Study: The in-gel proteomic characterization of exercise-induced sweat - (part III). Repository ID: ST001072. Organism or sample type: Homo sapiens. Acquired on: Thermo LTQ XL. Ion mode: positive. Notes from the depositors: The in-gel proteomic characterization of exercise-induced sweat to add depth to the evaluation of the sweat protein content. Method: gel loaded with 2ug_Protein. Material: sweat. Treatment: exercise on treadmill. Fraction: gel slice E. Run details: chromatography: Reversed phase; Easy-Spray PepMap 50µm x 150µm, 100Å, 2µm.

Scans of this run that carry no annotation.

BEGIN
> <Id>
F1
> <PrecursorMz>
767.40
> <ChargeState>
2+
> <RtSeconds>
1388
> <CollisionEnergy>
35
284.19 : 16
412.32 : 18
430.28 : 91
480.34 : 17
501.35 : 31
579.36 : 16
652.39 : 22
670.22 : 16
694.15 : 46
703.26 : 18
718.70 : 44
748.68 : 27
749.56 : 39
757.82 : 19
853.46 : 16
954.52 : 26
1032.60 : 21
1053.64 : 32
1054.66 : 17
1103.66 : 100
1104.66 : 54
1152.63 : 16
END

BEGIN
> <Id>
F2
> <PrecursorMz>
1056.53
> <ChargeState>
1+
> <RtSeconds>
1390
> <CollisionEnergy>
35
454.27 : 4
497.25 : 15
514.37 : 48
625.37 : 3
626.39 : 5
870.59 : 100
882.45 : 3
1020.85 : 5
1021.67 : 8
1037.66 : 10
1038.62 : 17
1039.64 : 30
END

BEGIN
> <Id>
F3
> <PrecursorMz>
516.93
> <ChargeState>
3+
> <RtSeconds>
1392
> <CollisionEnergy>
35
288.22 : 16
289.30 : 20
290.29 : 18
381.38 : 100
385.75 : 17
389.33 : 9
394.80 : 10
402.33 : 11
483.97 : 21
492.75 : 7
498.36 : 15
499.32 : 16
505.19 : 14
565.36 : 49
566.47 : 8
638.06 : 30
761.45 : 32
762.63 : 8
766.67 : 8
770.43 : 19
771.43 : 15
788.39 : 18
END

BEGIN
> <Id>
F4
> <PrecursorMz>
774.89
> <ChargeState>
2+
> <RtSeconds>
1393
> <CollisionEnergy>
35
402.31 : 9
515.39 : 6
516.49 : 8
553.07 : 6
565.40 : 14
637.89 : 27
642.28 : 9
711.47 : 25
753.37 : 18
756.62 : 62
757.60 : 75
761.51 : 100
766.07 : 98
870.38 : 13
890.56 : 25
898.69 : 11
961.53 : 20
967.48 : 9
1090.57 : 14
1130.63 : 6
1274.88 : 8
1292.69 : 34
END

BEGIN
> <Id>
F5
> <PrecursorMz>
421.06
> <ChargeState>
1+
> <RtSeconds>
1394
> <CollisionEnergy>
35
209.95 : 100
402.40 : 6
403.27 : 18
404.07 : 29
411.56 : 4
END

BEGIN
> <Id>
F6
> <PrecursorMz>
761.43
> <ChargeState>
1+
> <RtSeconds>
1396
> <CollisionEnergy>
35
286.14 : 7
360.22 : 28
385.33 : 6
431.24 : 15
459.20 : 22
541.45 : 6
542.38 : 6
548.43 : 12
565.46 : 7
569.35 : 5
586.34 : 7
587.37 : 18
700.37 : 8
701.42 : 12
725.55 : 11
726.51 : 13
727.45 : 11
728.54 : 6
742.48 : 50
743.50 : 97
744.54 : 100
751.80 : 6
END

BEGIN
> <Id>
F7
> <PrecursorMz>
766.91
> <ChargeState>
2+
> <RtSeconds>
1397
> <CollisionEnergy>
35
412.19 : 14
430.26 : 81
480.24 : 13
501.36 : 29
579.42 : 15
629.44 : 12
638.36 : 15
652.35 : 29
694.09 : 34
703.11 : 17
718.68 : 36
748.43 : 28
749.41 : 41
758.12 : 12
853.49 : 14
904.59 : 15
954.52 : 35
1032.58 : 26
1053.52 : 31
1103.66 : 100
1104.69 : 30
1152.61 : 17
END

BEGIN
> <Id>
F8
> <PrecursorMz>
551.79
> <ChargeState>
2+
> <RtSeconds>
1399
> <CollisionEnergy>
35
216.06 : 4
296.12 : 5
308.18 : 6
309.12 : 4
327.27 : 6
344.31 : 5
361.29 : 9
435.49 : 22
531.33 : 11
534.36 : 5
534.98 : 4
543.24 : 82
662.41 : 5
759.50 : 100
760.50 : 31
870.55 : 5
887.56 : 23
888.61 : 10
956.54 : 5
957.53 : 5
974.59 : 85
975.61 : 38
END

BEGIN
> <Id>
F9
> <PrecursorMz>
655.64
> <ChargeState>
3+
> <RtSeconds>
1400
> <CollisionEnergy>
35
487.80 : 8
574.30 : 7
580.24 : 19
581.11 : 100
603.36 : 13
628.63 : 57
638.33 : 12
644.19 : 40
673.28 : 17
703.11 : 24
718.49 : 7
787.44 : 41
788.38 : 11
805.03 : 33
805.63 : 17
837.62 : 12
846.52 : 11
860.46 : 6
869.73 : 44
901.69 : 8
973.35 : 7
974.41 : 9
END

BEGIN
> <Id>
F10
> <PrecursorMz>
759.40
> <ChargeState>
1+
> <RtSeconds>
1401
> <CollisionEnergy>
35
284.23 : 6
286.29 : 14
344.30 : 6
371.26 : 21
399.21 : 21
514.37 : 9
531.44 : 16
541.36 : 16
557.35 : 21
567.50 : 5
585.42 : 26
602.40 : 7
662.48 : 5
672.37 : 7
681.55 : 5
699.45 : 17
723.71 : 5
724.47 : 17
725.50 : 15
740.86 : 14
741.53 : 100
742.54 : 89
END

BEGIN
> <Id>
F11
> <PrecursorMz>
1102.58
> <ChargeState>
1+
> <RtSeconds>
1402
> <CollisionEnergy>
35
585.40 : 11
699.47 : 13
724.46 : 10
742.55 : 22
759.47 : 24
787.34 : 10
870.50 : 13
910.50 : 17
928.53 : 22
945.55 : 10
946.64 : 26
974.57 : 20
1037.59 : 34
1038.60 : 15
1042.54 : 33
1066.65 : 14
1067.64 : 13
1068.73 : 28
1072.74 : 13
1083.89 : 13
1084.79 : 100
1085.68 : 86
END

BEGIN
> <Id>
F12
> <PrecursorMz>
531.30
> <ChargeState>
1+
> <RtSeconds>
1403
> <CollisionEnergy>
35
158.04 : 6
159.07 : 12
175.14 : 23
215.12 : 6
229.17 : 11
284.19 : 9
288.18 : 32
299.14 : 8
327.17 : 18
339.21 : 5
344.22 : 59
361.41 : 7
401.38 : 5
447.27 : 7
496.32 : 57
497.29 : 10
502.18 : 8
509.90 : 8
512.29 : 14
513.30 : 34
514.35 : 100
521.53 : 9
END

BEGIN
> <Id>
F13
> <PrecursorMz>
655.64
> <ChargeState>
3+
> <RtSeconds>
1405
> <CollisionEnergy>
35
487.95 : 19
580.16 : 26
580.87 : 100
581.49 : 48
603.41 : 18
628.31 : 32
628.91 : 52
638.59 : 22
644.21 : 58
672.90 : 12
673.52 : 12
702.91 : 23
787.33 : 59
788.35 : 21
804.89 : 38
805.55 : 40
837.65 : 19
846.46 : 16
860.72 : 14
869.50 : 40
870.14 : 21
974.37 : 14
END

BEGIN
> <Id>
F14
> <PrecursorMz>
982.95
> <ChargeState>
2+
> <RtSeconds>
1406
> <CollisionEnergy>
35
603.42 : 14
718.44 : 3
787.39 : 6
788.32 : 7
805.22 : 15
837.73 : 3
846.46 : 5
869.71 : 3
910.24 : 7
942.01 : 20
942.75 : 100
951.26 : 15
964.97 : 13
965.79 : 28
1160.68 : 23
1161.70 : 9
1275.66 : 3
1344.62 : 5
1345.60 : 12
1346.67 : 4
END

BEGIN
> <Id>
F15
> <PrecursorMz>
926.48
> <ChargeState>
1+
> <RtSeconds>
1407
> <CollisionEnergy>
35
698.45 : 100
908.51 : 3
END

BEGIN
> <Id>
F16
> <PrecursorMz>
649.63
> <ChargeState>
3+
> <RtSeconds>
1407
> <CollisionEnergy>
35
487.97 : 11
572.28 : 12
580.93 : 91
581.58 : 43
603.38 : 19
628.65 : 100
638.29 : 13
672.61 : 14
673.38 : 11
702.99 : 13
718.46 : 14
723.37 : 17
787.34 : 75
788.35 : 24
804.93 : 18
829.45 : 15
846.55 : 22
860.72 : 15
869.67 : 22
901.38 : 11
973.38 : 20
974.44 : 12
END

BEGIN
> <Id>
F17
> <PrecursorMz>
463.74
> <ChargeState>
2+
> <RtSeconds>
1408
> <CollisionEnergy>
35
175.06 : 10
237.09 : 10
276.20 : 7
300.27 : 27
349.80 : 100
383.21 : 7
384.25 : 9
407.38 : 20
419.20 : 4
428.27 : 6
429.29 : 3
437.35 : 5
444.26 : 3
445.28 : 11
446.20 : 7
454.94 : 27
599.41 : 28
600.43 : 6
651.36 : 4
698.40 : 12
813.52 : 5
END

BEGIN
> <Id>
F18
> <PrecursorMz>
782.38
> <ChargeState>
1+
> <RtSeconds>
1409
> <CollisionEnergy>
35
298.09 : 21
315.23 : 14
316.21 : 13
333.15 : 100
334.15 : 16
414.19 : 20
432.17 : 44
444.15 : 27
450.24 : 28
480.30 : 63
489.29 : 23
501.21 : 15
573.33 : 18
591.21 : 55
592.37 : 14
600.29 : 51
608.27 : 69
618.32 : 80
636.30 : 84
729.40 : 14
747.48 : 15
764.37 : 65
END

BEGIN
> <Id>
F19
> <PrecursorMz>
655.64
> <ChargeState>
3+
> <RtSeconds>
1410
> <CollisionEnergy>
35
487.88 : 10
544.16 : 6
574.22 : 8
580.15 : 20
581.00 : 100
603.38 : 12
628.56 : 60
638.36 : 12
644.09 : 42
673.09 : 16
702.97 : 23
718.50 : 10
787.38 : 48
788.40 : 10
805.08 : 56
837.71 : 11
846.54 : 12
860.65 : 12
869.63 : 46
901.56 : 7
973.43 : 10
974.41 : 10
END

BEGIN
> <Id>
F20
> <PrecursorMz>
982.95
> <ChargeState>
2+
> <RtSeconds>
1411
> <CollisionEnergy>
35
603.41 : 17
718.41 : 4
787.41 : 7
788.35 : 8
805.15 : 18
828.53 : 4
837.58 : 4
846.59 : 6
869.67 : 6
910.28 : 6
933.45 : 5
942.43 : 100
943.11 : 41
951.24 : 18
965.44 : 38
966.24 : 13
1160.66 : 28
1161.73 : 10
1275.70 : 3
1344.55 : 6
1345.56 : 13
1346.58 : 4
END

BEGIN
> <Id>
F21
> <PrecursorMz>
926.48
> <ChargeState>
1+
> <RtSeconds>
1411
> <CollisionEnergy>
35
698.47 : 100
908.50 : 3
END

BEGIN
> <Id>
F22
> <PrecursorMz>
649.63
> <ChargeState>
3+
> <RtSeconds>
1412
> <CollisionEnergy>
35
572.68 : 10
581.10 : 100
603.46 : 13
622.78 : 8
628.62 : 86
638.51 : 9
672.66 : 12
673.41 : 6
718.36 : 12
723.36 : 13
787.36 : 59
788.39 : 18
805.18 : 8
828.41 : 8
829.42 : 12
837.34 : 7
846.45 : 20
869.45 : 14
870.24 : 10
901.40 : 6
973.46 : 17
974.52 : 8
END

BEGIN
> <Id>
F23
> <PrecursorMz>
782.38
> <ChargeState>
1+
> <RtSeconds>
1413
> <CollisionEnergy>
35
298.09 : 23
315.15 : 14
316.18 : 13
333.17 : 100
334.12 : 19
414.23 : 23
432.11 : 41
444.15 : 29
450.26 : 30
480.34 : 60
489.29 : 22
501.21 : 15
551.45 : 13
573.27 : 20
591.29 : 51
592.37 : 14
600.28 : 56
608.44 : 70
618.32 : 87
636.26 : 89
747.33 : 16
764.46 : 67
END

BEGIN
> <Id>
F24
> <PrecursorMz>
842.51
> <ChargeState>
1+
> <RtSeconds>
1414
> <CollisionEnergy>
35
254.22 : 6
255.17 : 13
272.30 : 13
282.03 : 7
306.06 : 6
353.15 : 9
368.22 : 6
422.24 : 7
436.10 : 46
454.21 : 19
472.28 : 13
482.28 : 7
508.29 : 6
535.28 : 29
553.25 : 22
571.52 : 13
672.40 : 7
780.57 : 10
798.54 : 76
812.56 : 17
824.56 : 100
825.55 : 15
END

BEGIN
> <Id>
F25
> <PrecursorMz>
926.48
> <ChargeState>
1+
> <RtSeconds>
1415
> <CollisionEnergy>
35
698.44 : 100
END

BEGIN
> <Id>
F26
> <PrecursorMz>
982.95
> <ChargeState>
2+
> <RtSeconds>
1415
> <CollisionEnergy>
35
544.11 : 3
603.37 : 15
718.42 : 3
787.41 : 7
788.36 : 7
805.00 : 14
828.39 : 3
846.48 : 6
869.46 : 5
910.11 : 5
942.41 : 100
951.11 : 11
956.58 : 3
965.03 : 17
965.73 : 21
1160.68 : 28
1275.76 : 4
1344.84 : 7
1345.69 : 11
END

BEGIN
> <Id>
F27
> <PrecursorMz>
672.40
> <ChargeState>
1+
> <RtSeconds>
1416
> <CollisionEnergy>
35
212.15 : 5
255.05 : 37
270.04 : 7
272.22 : 12
288.11 : 3
368.33 : 5
383.21 : 5
385.28 : 5
454.26 : 3
455.36 : 3
472.44 : 5
593.53 : 5
610.34 : 5
611.35 : 3
628.45 : 100
637.47 : 7
638.46 : 3
642.43 : 6
654.51 : 32
655.52 : 16
END

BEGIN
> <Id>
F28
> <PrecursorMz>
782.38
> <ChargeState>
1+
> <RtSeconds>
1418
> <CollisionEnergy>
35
298.16 : 21
315.17 : 13
316.15 : 13
333.23 : 100
334.18 : 20
414.23 : 26
432.16 : 46
444.23 : 22
450.38 : 21
480.25 : 62
489.26 : 21
501.19 : 16
551.45 : 14
573.35 : 17
590.41 : 13
591.30 : 48
600.21 : 54
608.45 : 68
618.32 : 84
636.31 : 90
747.42 : 14
764.43 : 65
END

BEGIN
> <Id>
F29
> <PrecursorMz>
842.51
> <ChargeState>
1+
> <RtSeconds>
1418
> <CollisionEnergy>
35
254.17 : 5
255.17 : 13
272.11 : 15
282.02 : 7
306.23 : 5
353.12 : 8
385.23 : 8
422.29 : 5
436.13 : 45
454.19 : 18
472.29 : 12
482.19 : 6
535.24 : 25
553.31 : 23
571.32 : 12
672.51 : 5
780.59 : 8
798.52 : 70
807.54 : 5
812.58 : 15
824.53 : 100
825.56 : 16
END

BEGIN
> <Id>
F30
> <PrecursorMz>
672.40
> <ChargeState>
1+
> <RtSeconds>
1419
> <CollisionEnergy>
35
212.06 : 4
255.12 : 38
270.13 : 6
272.19 : 13
288.13 : 3
368.33 : 4
383.09 : 5
385.31 : 5
454.34 : 4
455.42 : 4
472.32 : 6
593.46 : 6
610.51 : 4
611.46 : 3
628.47 : 100
637.38 : 7
642.43 : 8
654.48 : 32
655.51 : 16
END

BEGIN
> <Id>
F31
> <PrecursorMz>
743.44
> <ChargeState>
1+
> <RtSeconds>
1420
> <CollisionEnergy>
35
254.06 : 4
255.15 : 26
272.21 : 14
320.09 : 18
337.08 : 15
355.19 : 4
368.31 : 4
385.35 : 5
409.25 : 4
436.24 : 16
454.25 : 13
472.35 : 8
571.47 : 5
654.50 : 4
664.46 : 6
681.52 : 5
699.49 : 50
707.49 : 5
708.45 : 4
713.58 : 10
725.48 : 100
726.50 : 14
END

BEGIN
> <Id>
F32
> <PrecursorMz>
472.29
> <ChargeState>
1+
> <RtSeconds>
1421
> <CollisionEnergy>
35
140.02 : 8
158.07 : 10
175.08 : 20
212.13 : 13
230.16 : 3
254.34 : 14
255.12 : 100
272.16 : 43
280.15 : 6
436.30 : 4
437.30 : 3
442.41 : 19
454.27 : 21
455.28 : 9
END

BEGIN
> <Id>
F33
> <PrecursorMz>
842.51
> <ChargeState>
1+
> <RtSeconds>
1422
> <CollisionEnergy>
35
254.16 : 6
255.19 : 13
272.18 : 15
320.17 : 5
353.13 : 8
368.18 : 5
385.33 : 8
422.32 : 6
436.10 : 44
454.25 : 20
472.30 : 13
482.19 : 8
508.33 : 5
535.21 : 28
553.32 : 24
571.44 : 14
672.53 : 7
780.48 : 11
798.58 : 72
812.56 : 18
824.57 : 100
825.58 : 20
END

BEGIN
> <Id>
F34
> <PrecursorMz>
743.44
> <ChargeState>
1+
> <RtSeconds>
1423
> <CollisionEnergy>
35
254.13 : 4
255.09 : 24
272.18 : 14
320.12 : 18
337.05 : 14
341.24 : 4
355.14 : 4
368.37 : 4
385.21 : 6
409.22 : 4
436.15 : 17
454.28 : 13
472.39 : 8
571.50 : 6
664.50 : 5
681.40 : 7
699.51 : 49
707.55 : 5
708.46 : 5
713.44 : 9
725.47 : 100
726.50 : 14
END

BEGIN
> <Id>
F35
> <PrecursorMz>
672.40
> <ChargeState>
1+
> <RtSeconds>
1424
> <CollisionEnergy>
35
212.18 : 5
255.15 : 37
270.08 : 8
272.18 : 13
288.18 : 3
368.30 : 6
383.08 : 4
385.27 : 6
454.31 : 3
455.32 : 3
472.33 : 6
571.49 : 3
593.39 : 7
610.43 : 5
611.45 : 3
619.48 : 3
628.41 : 100
637.46 : 7
638.43 : 3
642.45 : 7
654.38 : 34
655.39 : 17
END

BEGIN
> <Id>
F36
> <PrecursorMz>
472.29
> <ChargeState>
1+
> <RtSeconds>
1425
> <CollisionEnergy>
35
140.09 : 7
158.13 : 8
175.04 : 17
212.03 : 12
255.07 : 100
272.12 : 37
280.15 : 6
436.29 : 3
442.35 : 16
454.31 : 17
455.26 : 7
END

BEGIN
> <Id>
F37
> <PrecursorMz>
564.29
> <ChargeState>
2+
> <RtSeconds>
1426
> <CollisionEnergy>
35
258.10 : 15
288.30 : 10
329.18 : 9
357.16 : 23
468.24 : 10
485.28 : 17
514.35 : 98
515.38 : 7
546.55 : 9
554.82 : 10
555.50 : 16
596.18 : 8
597.19 : 7
614.36 : 34
643.41 : 75
644.39 : 8
754.45 : 7
771.43 : 100
772.44 : 11
840.42 : 7
870.57 : 24
953.50 : 10
END

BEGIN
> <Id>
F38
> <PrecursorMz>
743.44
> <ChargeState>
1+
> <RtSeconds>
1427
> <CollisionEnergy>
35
254.31 : 6
255.21 : 21
272.30 : 14
320.12 : 18
337.13 : 13
341.17 : 4
355.14 : 5
368.21 : 4
385.37 : 6
409.38 : 3
436.12 : 17
454.23 : 12
472.36 : 8
571.48 : 5
664.41 : 6
681.46 : 7
699.50 : 52
707.55 : 5
708.49 : 5
713.45 : 10
725.51 : 100
726.50 : 14
END

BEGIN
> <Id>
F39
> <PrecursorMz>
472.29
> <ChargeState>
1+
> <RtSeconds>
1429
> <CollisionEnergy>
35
140.07 : 7
158.05 : 9
175.10 : 19
212.10 : 14
230.06 : 3
254.24 : 11
255.10 : 100
272.16 : 40
280.17 : 7
436.18 : 4
437.27 : 4
442.29 : 20
454.33 : 21
455.39 : 9
END

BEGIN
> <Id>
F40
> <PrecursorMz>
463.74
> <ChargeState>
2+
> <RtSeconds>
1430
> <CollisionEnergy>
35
175.04 : 10
237.11 : 9
276.22 : 7
300.17 : 24
300.78 : 3
332.11 : 4
349.84 : 100
383.23 : 7
384.19 : 9
407.38 : 20
419.24 : 4
428.25 : 5
437.33 : 5
444.38 : 4
445.35 : 10
446.30 : 8
454.99 : 27
599.40 : 25
600.46 : 5
698.41 : 10
699.51 : 4
813.50 : 4
END

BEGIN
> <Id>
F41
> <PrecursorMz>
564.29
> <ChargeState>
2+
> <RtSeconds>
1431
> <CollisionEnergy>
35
229.07 : 7
258.15 : 16
288.23 : 9
329.16 : 9
357.15 : 23
468.21 : 10
485.15 : 17
514.37 : 100
515.40 : 7
546.58 : 8
554.88 : 11
555.54 : 14
596.23 : 7
597.25 : 7
614.28 : 32
643.46 : 78
644.55 : 7
754.46 : 8
771.49 : 98
772.54 : 12
870.58 : 24
953.50 : 7
END

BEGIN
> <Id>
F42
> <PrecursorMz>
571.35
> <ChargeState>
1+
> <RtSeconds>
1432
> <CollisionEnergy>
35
175.15 : 8
212.03 : 16
254.23 : 7
255.15 : 73
272.09 : 35
343.10 : 6
354.26 : 10
368.17 : 19
371.11 : 8
385.32 : 9
454.24 : 9
498.42 : 7
499.29 : 7
514.36 : 34
528.36 : 10
535.49 : 9
540.85 : 10
541.56 : 18
552.78 : 19
553.46 : 100
554.38 : 31
562.17 : 18
END

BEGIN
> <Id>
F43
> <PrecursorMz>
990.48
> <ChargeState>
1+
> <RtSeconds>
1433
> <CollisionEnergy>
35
926.54 : 100
END

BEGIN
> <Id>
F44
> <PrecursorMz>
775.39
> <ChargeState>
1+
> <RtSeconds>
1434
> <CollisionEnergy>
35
711.45 : 100
END

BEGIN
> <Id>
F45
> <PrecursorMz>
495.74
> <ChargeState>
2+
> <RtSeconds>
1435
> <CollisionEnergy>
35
181.05 : 3
216.05 : 16
388.25 : 61
388.87 : 3
478.31 : 8
775.43 : 100
776.46 : 8
END

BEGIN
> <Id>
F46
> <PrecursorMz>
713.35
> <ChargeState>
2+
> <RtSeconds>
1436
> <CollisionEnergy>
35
436.30 : 19
520.39 : 7
531.36 : 10
532.35 : 25
535.30 : 13
538.31 : 10
622.37 : 30
652.46 : 11
677.77 : 29
678.56 : 9
686.47 : 13
694.41 : 90
695.45 : 100
696.40 : 13
735.56 : 7
792.47 : 11
849.49 : 25
906.47 : 83
907.54 : 7
1069.61 : 30
1170.66 : 11
1257.71 : 12
END

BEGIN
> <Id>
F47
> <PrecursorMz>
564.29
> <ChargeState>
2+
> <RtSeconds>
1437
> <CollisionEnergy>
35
229.16 : 6
258.12 : 15
288.25 : 10
329.09 : 8
357.08 : 22
435.74 : 6
468.20 : 10
485.22 : 19
514.34 : 97
546.18 : 6
554.70 : 7
555.55 : 15
596.33 : 7
597.27 : 7
614.27 : 29
643.45 : 71
754.43 : 7
771.47 : 100
772.52 : 10
840.41 : 6
870.55 : 25
953.46 : 8
END

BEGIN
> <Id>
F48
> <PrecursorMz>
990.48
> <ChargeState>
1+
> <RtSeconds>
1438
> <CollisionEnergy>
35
926.53 : 100
END

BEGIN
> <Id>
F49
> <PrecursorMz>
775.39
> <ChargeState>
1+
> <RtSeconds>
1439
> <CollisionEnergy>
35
711.50 : 100
END

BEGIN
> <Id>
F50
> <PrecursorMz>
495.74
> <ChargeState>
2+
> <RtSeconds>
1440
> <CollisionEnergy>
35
181.14 : 3
216.12 : 16
388.25 : 61
478.30 : 11
487.14 : 4
775.49 : 100
776.46 : 5
END

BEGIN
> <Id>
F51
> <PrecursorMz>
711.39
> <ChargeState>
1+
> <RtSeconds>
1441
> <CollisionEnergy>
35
238.09 : 7
301.15 : 4
323.27 : 7
344.14 : 9
351.09 : 11
493.42 : 7
496.34 : 5
509.30 : 9
514.43 : 5
519.26 : 4
531.35 : 33
536.67 : 4
537.33 : 15
614.36 : 4
633.37 : 4
650.90 : 4
651.53 : 9
675.50 : 4
676.52 : 10
677.46 : 8
693.43 : 100
694.46 : 51
END

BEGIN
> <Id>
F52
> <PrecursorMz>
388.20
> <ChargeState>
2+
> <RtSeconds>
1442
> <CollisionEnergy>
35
152.99 : 4
175.07 : 3
181.02 : 7
245.04 : 13
302.03 : 6
344.81 : 5
347.42 : 11
356.39 : 100
361.16 : 6
379.46 : 8
531.40 : 61
532.40 : 14
614.40 : 9
678.36 : 18
679.40 : 5
688.36 : 4
END

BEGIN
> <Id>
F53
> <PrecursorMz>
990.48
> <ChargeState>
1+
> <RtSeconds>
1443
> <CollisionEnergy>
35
926.59 : 100
END

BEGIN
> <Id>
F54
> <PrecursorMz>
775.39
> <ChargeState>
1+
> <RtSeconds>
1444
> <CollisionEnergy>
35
711.48 : 100
END

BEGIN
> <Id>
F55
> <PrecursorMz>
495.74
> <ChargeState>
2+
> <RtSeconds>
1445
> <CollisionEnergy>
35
216.09 : 17
388.30 : 61
478.29 : 9
487.13 : 4
775.41 : 100
776.37 : 4
END

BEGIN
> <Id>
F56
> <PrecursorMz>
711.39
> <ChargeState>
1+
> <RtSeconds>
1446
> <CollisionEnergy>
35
238.01 : 9
301.19 : 4
323.33 : 8
344.15 : 9
351.35 : 9
361.17 : 3
457.22 : 3
493.39 : 8
496.23 : 5
509.41 : 8
514.32 : 6
531.36 : 31
537.25 : 18
554.34 : 4
555.42 : 3
614.48 : 5
633.41 : 4
651.48 : 14
676.52 : 9
677.43 : 6
693.45 : 100
694.48 : 54
END

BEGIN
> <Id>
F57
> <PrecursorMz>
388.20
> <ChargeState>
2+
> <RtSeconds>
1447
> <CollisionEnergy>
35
153.04 : 4
175.12 : 3
181.04 : 8
245.02 : 13
302.09 : 6
344.80 : 6
347.40 : 12
356.39 : 100
361.25 : 6
370.12 : 5
379.39 : 9
531.31 : 64
532.39 : 13
614.48 : 9
678.42 : 18
679.38 : 4
688.33 : 3
END

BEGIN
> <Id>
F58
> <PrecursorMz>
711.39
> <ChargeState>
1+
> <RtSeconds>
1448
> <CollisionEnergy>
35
237.99 : 7
301.13 : 3
323.08 : 9
344.13 : 10
351.05 : 10
361.29 : 4
493.34 : 7
496.37 : 5
509.37 : 10
514.38 : 6
519.26 : 4
531.37 : 33
536.67 : 4
537.43 : 12
614.35 : 4
633.38 : 4
650.84 : 4
651.57 : 10
676.40 : 10
677.47 : 7
693.49 : 100
694.48 : 51
END

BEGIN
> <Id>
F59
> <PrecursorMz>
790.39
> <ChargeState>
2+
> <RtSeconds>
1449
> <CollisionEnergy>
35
303.26 : 12
517.43 : 15
543.46 : 11
552.47 : 16
557.40 : 12
607.86 : 15
616.82 : 17
673.58 : 84
685.51 : 100
686.58 : 20
717.33 : 14
754.87 : 13
772.74 : 12
781.61 : 18
845.56 : 84
846.61 : 25
974.65 : 56
975.69 : 21
1103.66 : 61
1104.68 : 22
1232.67 : 29
1345.67 : 11
END

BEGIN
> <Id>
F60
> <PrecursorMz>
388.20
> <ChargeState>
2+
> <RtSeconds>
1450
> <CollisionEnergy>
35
153.18 : 4
181.02 : 7
241.01 : 17
245.07 : 14
302.10 : 7
342.05 : 4
344.60 : 5
347.39 : 12
352.20 : 6
356.36 : 100
361.25 : 5
370.05 : 31
379.39 : 9
531.39 : 64
532.48 : 13
614.39 : 10
678.40 : 18
679.46 : 4
688.41 : 3
END

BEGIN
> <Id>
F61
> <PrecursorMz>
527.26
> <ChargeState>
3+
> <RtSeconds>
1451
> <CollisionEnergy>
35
207.06 : 6
235.03 : 6
449.40 : 7
487.90 : 3
552.49 : 9
617.03 : 33
673.56 : 100
END

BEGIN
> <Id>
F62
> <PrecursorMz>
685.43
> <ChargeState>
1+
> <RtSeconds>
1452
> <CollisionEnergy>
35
497.28 : 3
539.32 : 15
540.38 : 4
557.47 : 100
667.54 : 8
668.50 : 12
END

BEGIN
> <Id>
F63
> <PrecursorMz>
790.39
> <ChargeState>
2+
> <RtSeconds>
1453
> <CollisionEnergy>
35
303.24 : 11
517.39 : 17
543.50 : 12
552.51 : 14
557.44 : 12
588.34 : 11
608.00 : 25
616.99 : 27
673.60 : 98
685.56 : 100
686.55 : 20
717.39 : 15
755.05 : 15
781.52 : 16
845.59 : 90
846.60 : 27
974.61 : 63
975.63 : 25
1103.64 : 55
1104.63 : 23
1232.66 : 35
1233.71 : 13
END
